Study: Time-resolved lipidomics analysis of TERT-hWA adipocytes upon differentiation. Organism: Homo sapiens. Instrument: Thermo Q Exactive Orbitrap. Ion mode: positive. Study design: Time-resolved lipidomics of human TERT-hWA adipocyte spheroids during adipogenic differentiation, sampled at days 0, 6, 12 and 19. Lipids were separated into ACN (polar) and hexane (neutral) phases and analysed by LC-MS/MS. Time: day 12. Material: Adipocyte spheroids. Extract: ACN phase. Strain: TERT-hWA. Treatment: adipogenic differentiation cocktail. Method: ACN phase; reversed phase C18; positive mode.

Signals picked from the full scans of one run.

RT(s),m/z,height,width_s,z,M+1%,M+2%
20,786.764,1.2e4,22,-,-,-
28,620.777,1.3e4,24,-,-,-
30,776.735,1.2e4,30,-,-,-
30,278.269,1.2e4,22,-,-,-
30,541.451,1.2e4,24,-,-,-
33,286.165,1.3e4,22,-,-,-
33,384.208,1.3e4,16,-,-,-
33,499.905,1.3e4,19,-,-,-
39,454.328,1.2e4,11,-,-,-
46,319.136,1.9e5,11,-,-,-
49,422.287,9.7e4,13,-,-,-
49,292.212,8.4e4,16,-,-,-
52,307.152,2.1e5,8,-,-,-
52,293.136,2.0e5,8,-,-,-
52,275.126,1.9e5,16,-,-,-
52,289.141,1.7e5,8,-,-,-
52,317.115,1.3e5,24,-,-,-
52,313.162,1.0e5,21,-,-,-
52,311.147,1.0e5,19,-,-,-
52,311.256,9.2e4,30,-,-,-
52,355.281,7.2e4,19,-,-,-
52,300.182,6.8e4,16,-,-,-
52,254.160,6.8e4,13,-,-,-
55,281.173,1.8e5,17,-,-,-
55,286.958,1.5e5,16,-,-,-
55,284.961,1.5e5,16,-,-,-
55,297.167,1.4e5,14,-,-,-
55,337.199,1.3e5,11,-,-,-
55,294.155,1.2e5,14,-,-,-
55,296.243,1.1e5,14,-,-,-
55,365.301,1.0e5,14,-,-,-
55,327.178,8.6e4,11,-,-,-
55,351.178,7.9e4,11,-,-,-
55,395.241,6.0e4,11,-,-,-
57,309.146,2.1e5,11,-,-,-
57,251.162,1.6e5,14,-,-,-
57,263.162,1.4e5,11,-,-,-
57,351.214,1.2e5,14,-,-,-
57,287.163,1.2e5,11,-,-,-
57,349.199,5.9e4,19,-,-,-
60,309.204,1.3e5,17,-,-,-
60,275.162,1.2e5,14,-,-,-
60,298.238,1.0e5,27,-,-,-
60,265.179,9.2e4,14,-,-,-
60,345.204,8.9e4,14,-,-,-
60,307.188,8.7e4,17,-,-,-
60,319.188,8.4e4,24,-,-,-
60,270.206,7.9e4,11,-,-,-
60,305.172,7.3e4,22,-,-,-
60,274.201,5.0e4,41,-,-,-
60,262.253,3.1e4,41,-,-,-
63,258.207,1.9e5,14,-,-,-
63,340.212,1.9e5,11,-,-,-
63,343.188,1.9e5,11,-,-,-
63,277.142,1.6e5,19,-,-,-
63,253.180,1.4e5,33,-,-,-
63,255.196,1.2e5,24,-,-,-
63,272.222,1.1e5,40,-,-,-
63,321.204,1.0e5,16,-,-,-
63,377.209,6.9e4,16,-,-,-
63,335.220,6.5e4,33,-,-,-
63,359.219,6.3e4,17,-,-,-
63,256.191,6.3e4,24,-,-,-
63,327.193,6.2e4,30,-,-,-
63,540.448,6.1e4,38,-,-,-
63,310.238,6.0e4,38,-,-,-
63,319.226,5.7e4,43,-,-,-
63,333.204,5.3e4,19,-,-,-
63,301.179,4.5e4,24,-,-,-
63,297.205,4.4e4,27,-,-,-
63,344.243,4.1e4,33,-,-,-
63,315.195,3.3e4,35,-,-,-
65,346.223,2.0e5,11,-,-,-
65,311.184,1.7e5,22,-,-,-
65,301.163,1.5e5,19,-,-,-
65,283.167,1.3e5,8,-,-,-
65,529.383,1.2e5,11,-,-,-
65,289.179,1.1e5,19,-,-,-
65,286.238,1.1e5,38,-,-,-
65,322.258,9.2e4,16,-,-,-
65,281.211,8.4e4,30,-,-,-
65,311.162,8.0e4,14,-,-,-
65,302.233,6.6e4,24,-,-,-
65,496.421,5.7e4,43,-,-,-
65,346.259,4.3e4,35,-,-,-
65,330.228,4.2e4,27,-,-,-
65,336.253,4.1e4,32,-,-,-
65,285.205,4.1e4,24,-,-,-
65,325.178,3.5e4,27,-,-,-
65,256.264,3.1e4,32,-,-,-
68,266.233,1.8e5,8,-,-,-
68,294.264,1.1e5,11,-,-,-
68,283.190,7.5e4,30,-,-,-
68,316.249,7.1e4,35,-,-,-
68,328.358,6.6e4,43,-,-,-
68,382.296,5.0e4,30,-,-,-
68,326.232,4.5e4,35,-,-,-
68,572.630,3.3e4,14,-,-,-
68,400.749,3.2e4,19,-,-,-
68,584.474,3.1e4,35,-,-,-
71,257.154,8.0e4,14,-,-,-
71,398.752,7.3e4,27,-,-,-
71,296.222,7.2e4,24,-,-,-
71,322.223,7.0e4,19,-,-,-
71,354.264,6.3e4,32,-,-,-
71,458.709,6.0e4,19,-,-,-
71,348.253,5.7e4,14,-,-,-
71,308.222,4.7e4,43,-,-,-
71,454.714,4.7e4,24,-,-,-
71,514.671,4.3e4,13,-,-,-
71,261.185,4.0e4,19,-,-,-
74,279.195,1.9e5,19,-,-,-
74,338.269,1.8e5,14,-,-,-
74,356.280,1.8e5,19,-,-,-
74,303.232,1.4e5,19,-,-,-
74,314.233,1.1e5,24,-,-,-
74,456.711,8.3e4,19,-,-,-
74,340.793,8.2e4,30,-,-,-
74,340.249,7.9e4,30,-,-,-
74,342.228,7.9e4,16,-,-,-
74,303.195,7.7e4,24,-,-,-
74,326.269,7.5e4,19,-,-,-
74,396.755,6.4e4,24,-,-,-
74,440.265,6.3e4,11,-,-,-
74,263.201,5.0e4,22,-,-,-
74,325.236,3.0e4,16,-,-,-
74,376.270,2.9e4,16,-,-,-
76,488.314,1.6e5,11,-,-,-
76,294.241,1.1e5,14,-,-,-
76,338.797,9.4e4,30,-,-,-
76,329.209,9.2e4,21,-,-,-
76,352.306,8.8e4,19,-,-,-
76,270.243,8.6e4,19,-,-,-
76,282.835,8.6e4,45,-,-,-
76,257.211,6.9e4,19,-,-,-
76,292.225,6.6e4,14,-,-,-
76,306.300,5.9e4,38,-,-,-
76,295.226,5.6e4,38,-,-,-
76,317.316,4.9e4,21,-,-,-
76,332.243,4.8e4,32,-,-,-
76,370.295,4.5e4,27,-,-,-
76,315.273,2.9e4,19,-,-,-
76,466.740,2.6e4,21,-,-,-
79,251.128,1.4e5,8,-,-,-
79,280.838,1.3e5,48,-,-,-
79,357.238,1.1e5,16,-,-,-
79,328.248,9.7e4,30,-,-,-
79,316.227,9.3e4,16,-,-,-
79,330.264,8.2e4,51,-,-,-
79,358.260,6.7e4,19,-,-,-
79,283.227,6.6e4,38,-,-,-
79,254.248,6.1e4,21,-,-,-
79,406.784,5.7e4,24,-,-,-
79,344.280,5.3e4,32,-,-,-
79,330.243,5.2e4,16,-,-,-
79,350.822,4.8e4,24,-,-,-
79,315.301,4.6e4,19,-,-,-
79,372.275,4.3e4,27,-,-,-
79,302.269,3.4e4,30,-,-,-
79,301.217,3.0e4,19,-,-,-
79,318.264,2.8e4,21,-,-,-
79,453.399,2.4e4,19,-,-,-
79,606.787,2.3e4,21,-,-,-
82,370.259,1.1e5,19,-,-,-
82,343.132,1.1e5,13,-,-,-
82,325.200,1.1e5,19,-,-,-
82,356.243,9.3e4,32,-,-,-
82,350.269,9.2e4,27,-,-,-
82,323.221,8.4e4,21,-,-,-
82,368.280,7.5e4,13,-,-,-
82,305.211,7.3e4,33,-,-,-
82,312.217,5.4e4,27,-,-,-
82,358.295,5.3e4,24,-,-,-
82,448.291,5.0e4,27,-,-,-
82,334.332,4.5e4,29,-,-,-
82,352.248,4.0e4,35,-,-,-
82,436.343,3.6e4,21,-,-,-
82,403.234,3.5e4,27,-,-,-
82,259.206,3.4e4,27,-,-,-
84,337.236,1.1e5,19,-,-,-
84,376.306,1.1e5,11,-,-,-
84,317.211,1.1e5,13,-,-,-
84,324.254,9.3e4,27,-,-,-
84,543.341,9.2e4,11,-,-,-
84,307.227,8.2e4,27,-,-,-
84,328.285,7.1e4,27,-,-,-
84,345.240,5.0e4,21,-,-,-
84,331.225,3.4e4,16,-,-,-
87,285.185,1.9e5,21,1,16,-
87,287.201,1.1e5,27,-,-,-
87,499.315,9.4e4,11,-,-,-
87,293.210,9.2e4,38,-,-,-
87,332.259,8.6e4,16,-,-,-
87,316.285,8.0e4,27,-,-,-
87,480.354,7.0e4,35,-,-,-
87,280.249,6.9e4,11,-,-,-
87,251.047,6.3e4,43,-,-,-
87,362.269,5.9e4,19,-,-,-
87,309.183,5.5e4,11,-,-,-
87,346.295,5.2e4,24,-,-,-
